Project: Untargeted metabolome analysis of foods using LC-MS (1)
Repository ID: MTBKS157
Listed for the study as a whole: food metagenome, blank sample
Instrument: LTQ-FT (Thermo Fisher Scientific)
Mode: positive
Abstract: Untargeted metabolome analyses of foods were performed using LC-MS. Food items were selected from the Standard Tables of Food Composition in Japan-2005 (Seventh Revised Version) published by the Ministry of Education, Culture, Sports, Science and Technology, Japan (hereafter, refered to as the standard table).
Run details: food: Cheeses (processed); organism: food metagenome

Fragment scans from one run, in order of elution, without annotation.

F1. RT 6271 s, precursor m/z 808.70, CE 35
        mz  intensity
---------------------
  243.0231      44.21
  477.2998      33.49
  479.2896     100.00
  551.5174      45.47
  552.6032      47.84
  562.5031      42.00
  574.7215      58.49
  580.3766      67.44
  589.7128      32.92
  622.5629      34.83
  628.7256      34.23
  665.8520      35.60
  758.5930      47.51
  791.0087      34.72

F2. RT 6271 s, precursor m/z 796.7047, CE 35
        mz  intensity
---------------------
  467.5419     100.00
  468.4672      26.17
  491.5537      31.69
  493.5771      29.08
  495.4467      21.90
  509.5667      25.90
  510.3716      14.27
  519.4047      26.32
  537.5173      21.46
  575.3823      29.49
  577.8868      14.11
  597.5765      15.03
  747.5272      53.71
  779.8135      18.38

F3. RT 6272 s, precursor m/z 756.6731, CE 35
        mz  intensity
---------------------
  313.9183      34.99
  325.3619      18.80
  339.2510      19.60
  419.2923      44.12
  565.1703      53.47
  615.6744     100.00
  625.6594      20.85
  640.7560      19.76
  660.5784      44.82
  671.3498      28.44
  700.1954      37.72
  710.5108      27.76
  738.3239      34.84
  740.3589      26.25

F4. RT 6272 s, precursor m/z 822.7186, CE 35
        mz  intensity
---------------------
  491.5316      15.86
  493.3732       8.23
  508.5576       5.95
  535.5488       7.57
  547.7246       8.42
  563.5850       9.45
  573.7996       5.73
  601.7034      16.88
  619.7188       7.71
  747.7166       4.97
  755.7936      10.75
  773.6080     100.00
  790.3354       5.16
  804.5137      11.50

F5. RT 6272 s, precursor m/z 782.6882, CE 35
        mz  intensity
---------------------
  319.1496      71.14
  437.4882      46.17
  453.1895      45.36
  467.4497      66.94
  493.5718      62.45
  509.4756      31.15
  537.5479      37.67
  557.6812      43.92
  591.3940      29.59
  596.2007      26.88
  613.4542     100.00
  626.6536      29.79
  696.7673      39.50
  766.5368      32.18

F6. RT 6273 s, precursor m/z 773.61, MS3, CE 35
        mz  intensity
---------------------
  475.3900      34.67
  505.4600      74.02
  545.0667      58.98
  545.6889      96.78
  573.5587     100.00
  601.6401      93.60
  603.4586      57.18
  617.6758      19.71
  619.8446      29.57
  647.6844      82.86
  755.6878      26.73

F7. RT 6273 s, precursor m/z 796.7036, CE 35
        mz  intensity
---------------------
  465.4457      32.67
  467.4108      98.05
  468.4269      56.93
  491.4727      24.18
  493.4777      71.24
  509.4739     100.00
  519.3292      51.86
  521.5605      24.46
  547.6852      18.46
  565.6996      69.19
  575.5430      24.22
  593.4813      27.73
  747.5228      25.34
  748.2813      28.30

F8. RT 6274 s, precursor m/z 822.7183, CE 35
        mz  intensity
---------------------
  292.3315      23.63
  491.5067      36.21
  493.4648      88.48
  494.5529      37.11
  495.5779      59.77
  507.7780      27.64
  508.4618      44.36
  524.2838      29.98
  535.6052      59.28
  549.5750      67.82
  601.3268      37.35
  660.7906      29.37
  773.3366     100.00
  805.1193      28.54

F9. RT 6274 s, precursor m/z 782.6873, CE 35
        mz  intensity
---------------------
  279.1996      17.88
  319.2929      45.19
  399.4876      22.75
  437.7644      18.03
  465.4401      24.69
  501.5595      28.69
  529.4627     100.00
  552.1701      19.68
  557.2809      15.94
  586.1964      16.14
  613.5490      61.72
  682.7369      16.85
  753.2714      16.26
  766.1435      26.61

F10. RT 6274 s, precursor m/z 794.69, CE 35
        mz  intensity
---------------------
  467.5607     100.00
  481.1309       8.62
  507.3398      63.87
  507.9669      10.80
  521.6506      10.86
  523.6102      28.76
  535.6022      17.07
  563.4138      42.53
  575.7186      14.31
  577.7206       9.92
  591.5368      76.03
  619.5186      19.57
  653.6465      25.46
  763.6130       8.39

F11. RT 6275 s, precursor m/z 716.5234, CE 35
        mz  intensity
---------------------
  575.5468     100.00
  576.6119      35.08
  699.3262       6.92

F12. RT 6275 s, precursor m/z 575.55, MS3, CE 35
        mz  intensity
---------------------
  173.1019       6.65
  190.7940      22.58
  193.1207      12.66
  206.2007      23.97
  234.9889      10.08
  239.0673      39.36
  245.3002      21.53
  249.2988      13.88
  263.1918      74.22
  319.3731     100.00
  346.0567       7.02
  390.6271       7.01
  483.8015       8.99
  501.7059      50.88

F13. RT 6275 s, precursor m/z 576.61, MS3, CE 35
        mz  intensity
---------------------
  238.2474      57.52
  239.0904      30.66
  240.0488      42.36
  246.3431      26.68
  264.2195      41.53
  314.5646     100.00
  376.7803      48.88
  408.5040      11.03
  484.6957      59.38
  502.5551      53.96

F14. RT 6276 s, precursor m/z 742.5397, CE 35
        mz  intensity
---------------------
  601.5479     100.00

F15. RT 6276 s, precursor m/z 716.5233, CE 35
        mz  intensity
---------------------
  575.5119     100.00
  699.4857       5.12

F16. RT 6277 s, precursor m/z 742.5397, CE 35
        mz  intensity
---------------------
  601.5308      13.79
  602.6329     100.00

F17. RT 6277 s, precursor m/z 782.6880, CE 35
        mz  intensity
---------------------
  363.0735      50.83
  439.5331      52.54
  467.3021      97.31
  484.4002      48.22
  493.6036     100.00
  497.3398      39.14
  526.4405      70.61
  527.6456      41.70
  585.6384      38.45
  612.5593      42.87
  613.7569      60.89
  696.0190      35.40
  735.6904      42.60
  766.4833      36.67

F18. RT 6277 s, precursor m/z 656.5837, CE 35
        mz  intensity
---------------------
  272.9625       4.64
  355.3538       9.02
  383.3499      94.34
  389.0258       5.31
  411.3758      65.19
  467.5225      11.02
  495.5182      25.54
  523.4999     100.00
  591.3863       7.57
  624.9950       7.48
  637.9750       4.31
  639.1935      35.62

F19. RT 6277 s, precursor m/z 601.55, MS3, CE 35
        mz  intensity
---------------------
  177.4938      12.76
  191.2945      30.98
  213.3056      37.30
  221.1952      13.73
  245.3112      19.14
  247.3047      30.57
  263.2203     100.00
  265.2665      62.50
  305.2826      20.25
  319.3621      13.07
  373.4682      16.87
  401.7192      25.63
  415.6049      19.23
  527.5664      42.97

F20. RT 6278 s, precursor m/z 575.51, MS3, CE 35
        mz  intensity
---------------------
  163.1057      16.85
  199.2387      15.03
  239.0200      36.21
  263.3641     100.00
  319.3271      25.88
  335.1755       9.78
  337.5356      12.85
  375.1848      21.80
  501.3294      25.37
  519.5645      23.18

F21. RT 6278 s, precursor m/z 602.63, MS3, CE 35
        mz  intensity
---------------------
  190.1177      33.01
  205.2752      23.11
  223.0340     100.00
  255.3196      34.74
  263.2745      46.51
  264.3906      46.88
  265.2771      75.54
  266.7591      30.08
  312.5778      22.25
  319.5952      25.24
  429.5076      32.28
  446.7163      27.39
  528.5944      96.14
  545.4857      36.72

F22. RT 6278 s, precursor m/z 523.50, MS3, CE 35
        mz  intensity
---------------------
  151.2036       8.56
  211.0891     100.00
  221.2286      15.00
  239.2983       9.28
  269.3036      24.76

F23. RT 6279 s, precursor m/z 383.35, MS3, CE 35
        mz  intensity
---------------------
  138.5838       4.09
  151.0286       8.91
  164.9272       4.85
  182.7245      10.25
  209.2347       4.03
  211.0978     100.00

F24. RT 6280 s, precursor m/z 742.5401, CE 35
        mz  intensity
---------------------
  552.7570       5.09
  560.3851       5.91
  570.4179      19.81
  598.8572       5.38
  601.6106     100.00
  602.6678       9.73
  644.5181       4.12
  668.6531       8.69
  696.8383       4.61
  699.5215       5.65
  724.7703       5.10
  725.8640       5.76
  727.1036       5.09

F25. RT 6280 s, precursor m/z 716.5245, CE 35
        mz  intensity
---------------------
  575.5065     100.00
  699.2418       6.20

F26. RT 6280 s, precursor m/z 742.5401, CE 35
        mz  intensity
---------------------
  398.4463      19.68
  465.7485      19.89
  523.3621      54.00
  527.6021      21.03
  579.7578      15.77
  599.8880      25.63
  601.4636      15.42
  602.5829     100.00
  625.6124      12.95
  629.8135      15.03
  681.4769      15.81
  699.7905      43.55
  725.7371      28.32
  726.9033      15.61

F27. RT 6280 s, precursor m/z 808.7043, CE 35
        mz  intensity
---------------------
  264.2395      17.72
  309.0704       7.64
  463.6917      10.38
  527.2486      17.61
  577.6553       8.21
  601.7008       7.75
  621.5820       7.50
  628.6790      10.35
  661.7043      15.08
  675.5501      10.05
  693.4962     100.00
  707.4799      13.96
  775.6031      36.40
  791.8198       9.16

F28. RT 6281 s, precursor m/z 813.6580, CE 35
        mz  intensity
---------------------
  495.2921      20.02
  515.6565      32.25
  530.5797      20.43
  531.4942     100.00
  533.5365      15.08
  557.4262      38.38
  559.6265      28.86
  584.5591      17.22
  585.6006      30.03
  587.4633      31.57
  613.4880      16.50
  641.0173      30.91
  641.7023      61.33
  642.4483      16.44

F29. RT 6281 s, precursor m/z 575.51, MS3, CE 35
        mz  intensity
---------------------
  201.2115      18.62
  235.3494      25.34
  239.2737      21.33
  263.3429      56.74
  319.3863     100.00

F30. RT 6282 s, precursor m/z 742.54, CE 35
        mz  intensity
---------------------
  523.4917       5.48
  601.5157     100.00
